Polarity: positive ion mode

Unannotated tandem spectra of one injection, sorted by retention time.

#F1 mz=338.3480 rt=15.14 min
moz = [69.079,70.068,72.050,72.086,77.041,79.054,81.066,81.076,82.067,83.055,83.090,84.085,91.060,93.072,95.076,96.085,97.106,100.082,101.084,106.080,107.062,107.089,109.106,110.103,121.104,124.122,177.934,182.200,265.028,281.308,296.307,310.351,311.355,320.342,321.331,338.353]
int = [7.6,41.1,7.8,35.9,12.8,20.8,15.5,28.7,35.1,17.7,25.8,27.3,19.0,16.0,12.2,34.7,20.1,36.2,8.2,10.2,11.5,17.2,27.3,14.5,9.5,11.3,8.9,10.8,10.4,31.2,8.0,13.6,12.5,11.0,33.4,100.0]

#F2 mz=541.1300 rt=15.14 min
moz = [91.063,124.101,147.067,148.076,148.127,151.094,157.104,165.075,174.040,207.021,209.026,225.050,249.131,255.223,282.287,282.306,283.064,283.148,284.072,286.268,325.191,336.010,358.074,367.115,372.186,378.064,400.293,402.242,403.995,458.028,485.148,497.100,501.499,503.498,526.474,541.130]
int = [1.5,1.0,1.8,1.3,0.9,1.1,1.1,1.1,1.1,3.0,1.0,1.2,1.6,1.0,1.9,1.1,1.7,1.0,1.0,1.6,0.9,1.0,1.1,1.5,1.5,1.2,1.0,1.0,1.0,1.3,1.4,1.0,1.0,1.0,1.8,100.0]

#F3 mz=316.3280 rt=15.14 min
moz = [70.068,71.088,81.071,84.948,85.104,88.080,91.058,99.067,102.092,106.091,107.061,107.086,121.080,124.969,134.098,162.906,185.015,192.998,194.112,195.099,222.109,232.150,265.007,273.100,298.320,316.329]
int = [21.4,16.2,5.4,5.6,16.0,92.2,14.3,8.9,5.2,100.0,8.2,6.3,6.1,5.4,5.9,5.2,8.2,6.3,5.9,5.6,6.3,5.2,6.8,11.3,8.2,70.2]

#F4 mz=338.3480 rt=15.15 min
moz = [69.074,70.068,72.078,77.042,79.054,81.074,82.070,83.089,84.085,91.054,93.075,94.074,95.090,96.083,97.105,100.079,101.082,107.092,111.088,111.122,114.096,121.102,208.109,210.231,211.113,230.060,265.027,268.308,269.308,280.308,310.349,311.348,320.338,321.341,336.346,338.349]
int = [11.9,20.1,5.9,10.5,6.5,11.0,5.6,12.6,15.8,10.3,14.9,12.5,14.1,16.4,19.7,25.1,5.0,7.4,15.4,15.2,11.2,16.8,5.3,6.1,4.7,4.9,5.1,17.4,5.7,12.8,16.7,9.8,44.7,23.3,5.5,100.0]

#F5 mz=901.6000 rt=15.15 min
moz = [127.043,145.054,347.106,365.111,405.142,631.341,632.340,645.356,646.360,647.361,659.373,660.380,673.391,901.599]
int = [0.9,0.7,0.9,1.2,3.6,5.0,1.8,35.4,9.4,2.0,16.2,4.0,2.4,100.0]

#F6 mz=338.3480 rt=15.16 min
moz = [69.075,70.069,71.051,71.089,72.082,79.061,80.049,81.073,83.073,83.091,86.065,88.078,91.057,93.073,95.089,96.085,97.079,97.103,98.072,100.079,107.088,109.107,110.098,112.115,121.104,124.117,125.098,150.137,268.300,268.336,269.305,296.926,310.359,320.336,321.333,338.349]
int = [5.2,27.8,3.8,4.0,7.7,4.9,4.9,5.1,3.4,6.7,4.5,3.8,5.5,5.9,17.7,14.9,6.8,14.2,6.4,22.4,10.1,8.4,5.4,3.4,8.4,3.6,8.0,3.6,6.9,5.1,5.0,3.4,14.4,38.5,4.5,100.0]

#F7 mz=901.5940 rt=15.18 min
moz = [347.102,365.113,405.145,631.344,632.341,645.357,646.360,647.361,659.372,660.378,661.366,673.388,901.600]
int = [1.5,1.0,3.7,6.6,1.6,36.1,8.2,1.5,16.2,3.9,0.8,1.7,100.0]

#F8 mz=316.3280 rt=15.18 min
moz = [70.069,73.033,84.051,85.108,86.066,88.079,89.083,93.071,95.056,98.100,102.096,106.090,106.142,109.101,124.971,129.063,148.126,151.871,154.989,173.134,178.164,193.979,200.075,212.119,236.112,256.193,276.130,298.315,299.323,300.333,316.332]
int = [26.7,5.1,6.0,5.1,5.7,100.0,5.5,5.7,5.3,13.3,6.9,45.8,6.0,5.5,5.3,10.3,5.5,17.0,5.1,5.5,5.1,6.0,5.7,6.0,18.4,5.5,6.0,19.1,5.7,5.5,45.5]

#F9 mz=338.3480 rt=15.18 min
moz = [67.058,69.073,70.068,72.083,77.042,79.057,81.075,82.069,83.088,84.084,86.101,88.078,93.073,94.070,95.090,96.082,97.069,97.087,100.080,100.087,105.072,107.084,110.103,111.083,121.101,135.125,149.136,211.130,268.307,269.313,280.311,310.357,311.354,320.337,321.342,338.348]
int = [5.1,3.9,35.6,21.4,6.4,7.2,10.4,5.2,9.8,8.3,4.5,4.0,13.5,5.7,7.8,19.3,9.3,5.4,19.1,3.9,4.7,6.0,11.5,6.7,7.0,4.1,8.4,5.3,24.2,7.0,9.7,15.6,3.9,41.7,4.2,100.0]

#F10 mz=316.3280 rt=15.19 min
moz = [67.059,70.067,81.039,85.107,88.079,89.071,89.078,91.061,102.093,103.056,103.100,106.085,106.093,107.061,109.103,115.968,118.914,126.959,149.078,149.099,158.010,160.083,174.129,188.011,190.123,195.080,198.090,203.130,234.088,234.131,248.103,272.302,276.167,298.301,303.139,316.324]
int = [5.4,39.4,10.6,5.6,49.3,5.4,5.2,6.1,9.9,7.7,7.0,17.2,7.2,5.6,7.7,5.4,10.2,6.1,6.1,7.4,6.5,6.8,6.8,5.9,7.4,6.5,6.5,6.3,14.7,5.6,5.9,15.1,5.6,6.5,6.1,100.0]

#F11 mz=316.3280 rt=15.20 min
moz = [70.068,71.083,83.090,85.103,88.080,91.056,95.058,101.080,102.099,106.087,107.094,118.928,124.972,130.070,159.085,197.092,199.020,204.094,231.056,237.124,253.132,272.293,274.251,278.986,279.142,282.323,291.974,298.315,316.327]
int = [27.0,4.8,6.7,5.0,100.0,9.9,4.8,5.9,12.8,83.5,12.0,4.4,4.6,5.2,5.4,5.2,16.2,5.2,5.5,4.6,4.2,4.4,5.0,5.4,6.1,8.2,7.1,17.6,36.3]

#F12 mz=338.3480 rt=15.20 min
moz = [69.073,70.068,71.088,72.085,77.042,79.056,80.053,81.071,82.067,83.088,84.086,91.059,93.074,94.065,95.090,96.081,97.068,97.088,97.105,98.066,100.077,105.081,107.089,112.114,121.107,123.120,135.119,248.993,268.304,269.308,275.144,310.356,311.351,320.345,321.340,338.347]
int = [40.3,33.9,8.4,8.5,7.2,5.7,5.1,31.7,14.1,33.4,6.2,20.4,10.6,13.7,21.5,33.0,8.4,8.0,20.0,5.2,22.5,7.9,11.1,9.2,13.6,8.6,7.8,5.8,18.5,13.3,7.3,13.3,9.5,29.2,11.9,100.0]

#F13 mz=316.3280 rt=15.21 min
moz = [70.070,77.042,85.101,88.079,89.081,98.968,99.129,100.080,102.097,103.056,105.072,106.091,118.064,118.915,121.913,124.968,126.957,131.086,158.094,158.109,160.080,176.156,219.970,279.075,283.163,288.121,298.315,304.160,316.332]
int = [45.2,10.3,11.5,100.0,11.7,5.4,10.3,5.2,26.0,5.2,11.0,61.1,6.3,5.4,7.5,5.2,6.1,5.2,6.1,9.1,5.2,7.7,5.2,5.9,5.9,5.2,11.0,5.2,45.9]

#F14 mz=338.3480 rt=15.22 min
moz = [55.058,67.059,70.069,72.083,77.044,79.052,81.074,83.047,83.089,86.099,91.057,95.088,96.084,97.100,100.078,105.070,107.090,108.081,108.089,111.074,112.110,114.093,121.108,135.123,137.137,149.135,156.140,268.291,268.299,268.313,269.316,280.306,310.355,320.337,321.347,338.350]
int = [17.2,24.0,38.1,10.4,19.3,15.2,26.1,10.7,50.3,8.2,22.7,34.9,17.2,50.1,70.8,27.7,14.5,10.2,19.2,13.8,8.2,18.8,22.9,11.1,11.1,10.4,10.9,21.3,20.2,35.6,11.3,17.9,40.4,78.5,10.9,100.0]

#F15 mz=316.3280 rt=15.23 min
moz = [70.067,71.087,79.056,81.078,88.077,95.094,97.104,97.958,102.094,104.077,106.092,107.063,107.095,108.062,121.003,124.973,139.054,149.101,163.003,168.084,180.989,191.086,200.100,205.143,206.105,217.969,237.118,244.010,252.091,254.291,263.102,282.005,286.248,298.318,299.329,316.326]
int = [34.7,6.3,4.7,4.2,100.0,10.5,4.9,5.3,3.9,4.6,49.7,3.9,4.2,4.4,4.4,8.8,4.0,5.8,4.7,4.6,6.7,4.9,4.4,5.3,4.6,4.2,4.2,4.0,10.7,7.5,4.2,4.0,4.9,18.9,5.8,44.6]

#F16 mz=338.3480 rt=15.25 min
moz = [68.054,70.067,72.084,77.044,79.060,81.073,82.952,83.055,83.089,84.084,84.098,88.078,91.058,93.073,95.088,97.064,97.104,100.080,107.089,109.083,109.104,111.083,111.122,121.100,125.098,126.097,126.139,136.105,138.135,156.979,174.072,265.025,268.311,310.343,310.358,336.318]
int = [11.3,10.0,21.6,14.6,20.4,81.6,9.7,19.2,39.3,21.3,10.4,10.0,33.5,74.9,100.0,15.2,61.5,47.2,25.0,12.8,9.1,16.7,9.4,29.5,13.7,10.0,14.9,8.8,9.1,26.8,11.9,13.7,32.6,11.3,22.5,16.7]

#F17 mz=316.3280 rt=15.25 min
moz = [68.051,70.066,71.075,71.087,85.107,86.061,88.079,91.058,95.086,97.103,102.098,106.090,107.095,120.085,137.113,148.093,154.973,162.904,215.117,228.102,231.125,236.107,236.961,237.115,255.113,267.093,270.169,278.131,298.323,312.167,314.795,316.326]
int = [4.9,35.3,4.5,5.5,9.3,5.1,92.5,5.9,4.9,4.5,6.7,100.0,4.7,5.9,4.7,4.7,4.9,4.5,5.1,7.1,6.3,5.5,6.1,5.7,5.7,6.7,4.9,9.1,31.2,6.3,5.5,36.9]

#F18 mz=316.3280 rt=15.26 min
moz = [62.064,70.067,71.073,85.103,88.024,88.078,89.082,97.953,102.095,105.075,106.089,106.115,109.052,124.089,124.967,137.022,166.969,180.120,211.106,213.114,223.043,232.128,235.113,245.108,272.296,273.156,280.299,298.308,298.319,298.333,299.316,300.331,301.138,316.333]
int = [6.0,28.5,21.6,5.8,5.5,70.0,21.8,11.3,12.0,13.0,100.0,5.5,5.8,6.2,7.0,7.0,5.8,9.6,6.5,5.8,6.5,5.8,7.4,6.5,7.2,6.2,5.5,7.4,11.5,10.8,5.5,5.8,5.8,17.0]

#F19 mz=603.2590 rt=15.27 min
moz = [86.097,86.104,110.102,112.117,128.112,292.980,293.980,305.990,306.996,320.000,334.022,348.033,362.042,365.123,376.059,406.151,430.159,432.130,433.132,434.128,448.164,449.163,450.159,455.200,472.166,473.160,474.187,483.239,485.192,486.203,490.174,524.240,541.233,541.274,557.254,559.248]
int = [6.6,3.2,7.0,5.2,4.3,4.2,3.9,6.6,2.7,2.9,3.0,4.4,3.3,2.8,2.1,9.0,5.4,49.8,11.7,4.5,100.0,23.6,7.5,5.4,6.8,3.5,3.2,2.5,5.5,2.5,3.5,2.2,3.1,2.8,3.3,3.9]

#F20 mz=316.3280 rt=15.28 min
moz = [70.069,81.075,86.108,88.080,89.077,91.057,102.095,105.072,106.089,107.061,108.053,117.913,119.093,126.964,131.076,158.090,162.127,168.999,219.079,220.095,232.100,236.112,254.286,268.126,270.922,272.299,298.317,316.327]
int = [30.5,4.5,4.3,100.0,4.5,4.5,8.8,4.1,95.0,4.7,3.9,3.9,4.1,4.5,4.1,4.5,5.6,3.9,4.1,7.0,6.1,4.5,14.9,4.1,5.6,4.1,4.5,77.0]

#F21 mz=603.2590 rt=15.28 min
moz = [86.098,110.099,112.115,126.133,128.113,224.014,292.978,293.985,305.990,362.049,365.119,390.094,406.146,408.154,432.132,433.130,434.124,448.160,449.165,450.159,455.207,465.143,472.171,474.183,485.196,490.171,491.167,525.261,539.232,541.253,559.287,603.253]
int = [5.4,5.9,5.9,2.1,5.7,2.3,6.2,2.5,6.0,4.3,2.4,3.1,4.1,3.2,48.5,7.0,8.3,100.0,21.8,11.2,3.1,2.9,3.7,3.7,3.9,8.4,3.5,2.3,2.9,4.3,2.7,3.1]

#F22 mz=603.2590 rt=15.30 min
moz = [86.100,97.066,110.100,112.114,128.109,156.108,266.977,292.980,293.990,305.986,320.008,334.018,348.035,348.160,362.053,365.121,376.054,390.080,406.154,432.132,432.776,433.135,434.131,448.162,449.172,450.159,451.157,455.206,474.175,485.192,490.166,491.178,539.230,541.258,542.262,559.279]
int = [9.5,4.5,6.0,6.1,6.3,2.5,4.6,10.9,4.5,9.3,3.3,5.3,3.2,2.5,3.7,3.5,2.5,3.7,14.9,60.2,2.9,14.0,7.7,100.0,27.2,14.7,2.8,5.6,6.8,8.8,5.9,3.0,2.5,7.8,3.0,3.2]

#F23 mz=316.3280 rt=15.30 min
moz = [67.060,68.056,69.072,70.068,71.090,83.089,88.081,91.057,98.966,99.055,99.946,99.972,102.097,106.091,117.074,140.044,144.083,148.124,150.133,154.070,160.111,170.076,173.097,187.110,205.146,213.121,220.093,252.969,254.287,262.168,268.995,272.290,280.177,289.145,298.329,316.327]
int = [6.5,5.1,5.8,53.0,7.2,6.3,100.0,11.2,5.8,6.3,7.7,6.1,11.0,81.8,6.8,5.8,5.8,6.5,6.1,14.7,12.2,5.8,10.5,6.8,6.1,6.3,6.8,6.3,5.4,6.8,5.1,8.6,6.1,8.2,11.2,38.8]

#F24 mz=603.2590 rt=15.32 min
moz = [86.100,97.067,110.101,112.116,126.132,128.114,254.967,266.977,291.971,292.981,293.986,305.986,334.012,362.051,365.123,398.050,406.149,407.164,430.149,432.129,433.127,434.136,448.163,449.163,450.163,455.202,472.165,473.169,474.168,490.170,525.276,541.251,542.264,559.258,560.284,585.242]
int = [13.1,3.1,6.5,6.4,2.6,6.2,2.9,2.6,2.9,5.5,4.0,6.7,4.9,5.2,3.4,2.5,9.7,3.5,2.9,55.3,9.5,4.9,100.0,28.7,12.8,3.8,3.5,2.8,3.0,7.9,4.1,4.6,2.8,2.7,2.5,4.0]

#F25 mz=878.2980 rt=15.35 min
moz = [112.124,147.068,148.080,149.047,208.044,222.102,267.003,281.054,283.052,283.270,324.991,341.023,355.076,356.080,359.044,376.065,390.076,400.992,402.000,444.099,458.114,460.100,492.416,541.129,542.134,543.132,748.171,775.158,775.689,795.466,816.916,817.169,818.174,819.164,835.189,836.209]
int = [16.3,22.9,17.5,32.6,17.0,21.5,100.0,92.0,24.4,26.3,17.7,92.0,86.8,20.4,19.6,71.9,44.2,20.1,14.4,35.0,40.9,14.7,15.4,30.5,28.9,45.6,17.3,41.9,20.1,18.5,30.1,70.8,59.6,27.2,35.6,17.3]

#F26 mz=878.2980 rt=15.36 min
moz = [147.069,149.051,176.965,207.036,221.086,223.093,267.003,269.003,281.056,282.058,334.014,341.030,342.027,355.076,356.081,376.064,390.073,429.087,458.110,459.122,467.106,541.125,542.131,543.141,775.179,791.159,794.175,817.151,818.165,819.160,835.178,836.184,837.186,859.190,859.819,876.718]
int = [19.2,20.1,20.9,37.8,26.6,16.8,100.0,16.6,78.1,16.1,14.5,46.3,36.5,68.2,14.2,46.3,17.6,15.9,32.5,14.0,14.7,45.8,21.8,31.6,24.9,21.2,20.6,18.1,26.0,33.3,26.2,49.2,17.9,15.0,15.7,15.8]

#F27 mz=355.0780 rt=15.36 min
moz = [53.010,55.058,65.042,73.050,74.064,75.048,88.019,88.076,91.055,101.058,102.094,116.054,123.127,147.062,177.970,191.030,193.091,205.128,207.032,209.008,209.039,211.975,214.045,224.921,226.166,236.958,250.972,251.046,251.971,252.952,254.931,255.026,267.004,268.003,269.004,324.991]
int = [12.5,7.1,6.8,34.9,35.4,8.0,7.7,6.5,6.8,8.2,8.5,21.3,7.4,13.1,7.4,7.7,16.2,39.5,11.6,21.6,8.5,7.1,7.7,7.4,6.8,8.0,96.0,15.6,24.4,40.7,12.8,10.8,100.0,35.8,28.1,7.1]

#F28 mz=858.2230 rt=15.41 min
moz = [856.218,858.218]
int = [3.5,100.0]

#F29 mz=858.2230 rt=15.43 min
moz = [149.042,169.103,535.066,856.219,858.221]
int = [1.2,0.9,0.9,3.8,100.0]

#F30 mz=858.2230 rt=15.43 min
moz = [470.123,586.453,856.203,858.219]
int = [0.9,1.3,2.4,100.0]

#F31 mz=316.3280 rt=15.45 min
moz = [58.069,67.057,70.069,71.085,77.043,88.081,89.080,93.077,95.091,102.093,106.090,107.080,107.094,109.091,116.907,118.919,120.918,134.914,165.986,174.018,189.133,206.095,213.114,213.126,216.153,239.118,259.320,275.032,298.315,299.315,316.328]
int = [6.0,4.2,19.5,21.2,4.2,100.0,10.6,9.3,4.6,33.9,79.5,4.0,4.0,5.1,6.4,5.1,7.8,4.4,9.5,4.7,4.7,4.0,6.0,4.9,4.2,6.0,4.0,5.3,9.3,5.1,48.2]

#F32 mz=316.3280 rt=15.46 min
moz = [58.078,65.042,70.067,72.092,85.105,86.066,88.080,96.093,97.073,97.962,98.964,100.075,102.095,106.088,115.968,116.911,121.104,126.967,134.912,149.084,188.159,192.010,195.096,200.155,213.123,223.086,227.112,233.213,238.106,239.122,242.268,254.315,261.119,298.309,298.334,316.332]
int = [6.2,6.7,72.1,9.2,6.2,8.1,100.0,6.2,6.5,15.9,8.1,6.2,22.1,99.1,5.3,5.3,6.2,6.9,8.1,7.8,7.8,12.7,6.0,5.3,10.8,7.6,5.3,10.6,5.8,15.9,6.0,6.0,6.0,18.4,7.4,22.2]

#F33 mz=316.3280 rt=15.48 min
moz = [70.070,71.087,84.090,85.103,88.078,89.085,91.062,96.087,97.076,102.095,106.088,118.906,118.915,133.079,145.111,163.155,192.988,225.143,264.118,271.289,275.248,276.095,283.326,298.317,299.325,302.140,316.326]
int = [23.1,21.5,5.0,6.4,100.0,5.0,5.9,18.0,5.3,16.2,38.6,8.9,10.7,6.8,5.3,5.7,5.9,6.2,5.3,11.6,9.6,5.0,7.8,29.9,12.3,9.4,90.2]

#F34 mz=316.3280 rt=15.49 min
moz = [70.068,79.049,88.077,89.074,89.084,98.965,102.095,103.093,106.090,141.987,143.065,147.105,151.030,156.994,161.141,162.091,173.096,195.086,198.091,199.090,208.988,216.761,217.102,218.041,218.096,226.222,237.123,240.200,261.109,261.123,271.084,295.769,297.316,298.320,299.310,316.329]
int = [67.3,8.7,100.0,5.3,10.1,14.9,17.4,5.5,99.7,5.7,6.0,7.1,16.7,5.0,6.6,5.5,7.6,5.5,7.3,5.0,6.4,5.5,6.2,10.8,5.3,6.6,8.7,5.0,6.9,5.7,5.0,8.5,5.7,25.2,8.0,64.4]

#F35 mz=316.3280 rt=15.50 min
moz = [70.067,71.089,85.103,87.092,88.079,102.095,106.090,107.092,116.909,120.910,122.062,126.965,136.025,141.982,147.016,162.017,167.079,176.975,184.995,201.054,212.032,269.109,272.310,275.115,298.280,299.314,304.161,316.328]
int = [19.1,6.1,5.6,6.4,99.3,32.8,100.0,6.6,8.1,5.6,5.6,5.6,6.6,6.4,6.1,5.6,10.8,5.6,8.1,5.9,7.4,8.6,11.0,5.6,5.4,16.7,7.1,79.9]

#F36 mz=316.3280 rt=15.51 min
moz = [70.065,70.073,85.104,86.094,88.080,93.069,97.958,103.056,106.090,124.976,133.000,134.101,134.905,144.036,144.084,148.119,149.049,152.076,154.976,155.050,159.039,165.987,171.072,178.075,180.997,184.944,208.110,215.083,218.966,226.983,272.301,276.200,288.123,298.321,299.285,316.328]
int = [15.2,5.2,6.2,5.4,80.0,10.2,11.2,6.9,100.0,5.8,5.6,5.2,7.3,5.0,5.2,6.5,5.6,5.0,9.2,9.4,5.4,8.3,5.2,7.1,8.8,8.8,5.4,8.3,5.6,5.2,12.3,12.9,5.2,24.6,5.6,61.2]

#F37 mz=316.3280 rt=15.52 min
moz = [62.062,67.058,68.056,70.064,70.072,72.095,74.059,85.115,88.079,89.080,90.104,95.093,102.089,106.090,107.096,111.094,115.968,117.064,121.081,125.971,135.099,137.926,144.940,179.169,212.085,218.099,236.116,238.095,257.102,270.113,272.186,272.297,298.326,299.325,302.153,316.327]
int = [5.2,4.0,6.0,45.3,8.4,4.5,4.5,4.2,100.0,4.9,4.5,4.2,7.0,76.9,4.0,9.4,4.2,4.3,4.0,4.2,5.4,6.0,8.7,4.0,4.3,5.6,4.7,11.0,4.2,4.2,4.3,6.3,27.7,4.2,6.7,96.9]

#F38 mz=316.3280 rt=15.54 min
moz = [57.072,70.067,79.062,88.078,91.055,102.097,105.073,106.089,109.103,115.970,116.072,116.916,121.921,134.112,151.062,155.091,155.945,159.099,173.074,186.111,195.079,195.101,197.083,212.144,214.103,236.126,250.945,264.132,272.298,277.086,278.137,298.312,302.138,316.328]
int = [8.9,43.0,4.5,100.0,9.1,18.7,5.3,70.2,4.9,8.4,4.5,4.9,4.9,4.7,9.5,4.9,5.6,4.7,4.7,4.5,12.8,5.6,9.3,4.5,4.7,4.9,6.0,5.3,12.1,4.5,7.8,5.3,8.0,87.5]

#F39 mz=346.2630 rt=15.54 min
moz = [109.014,117.062,136.026,148.026,149.033,150.039,151.030,162.041,163.046,176.057,346.263]
int = [4.5,1.3,3.4,3.1,52.2,11.2,2.0,29.1,4.7,2.2,100.0]

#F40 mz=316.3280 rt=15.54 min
moz = [70.070,71.090,88.076,89.080,91.056,93.074,95.087,98.969,99.973,100.082,102.095,106.089,116.906,116.955,118.914,121.935,123.121,124.968,141.982,160.067,194.098,197.192,208.109,223.076,239.075,240.178,248.970,257.071,259.237,261.134,272.303,276.126,278.139,298.316,300.233,316.329]
int = [29.8,6.6,88.3,13.1,7.7,5.9,5.6,5.2,9.9,5.4,18.5,100.0,7.0,6.1,5.2,6.3,5.6,5.4,8.0,7.3,6.6,5.9,5.9,7.7,6.1,5.9,6.3,6.1,6.3,6.3,7.5,20.2,5.4,34.7,6.8,65.2]
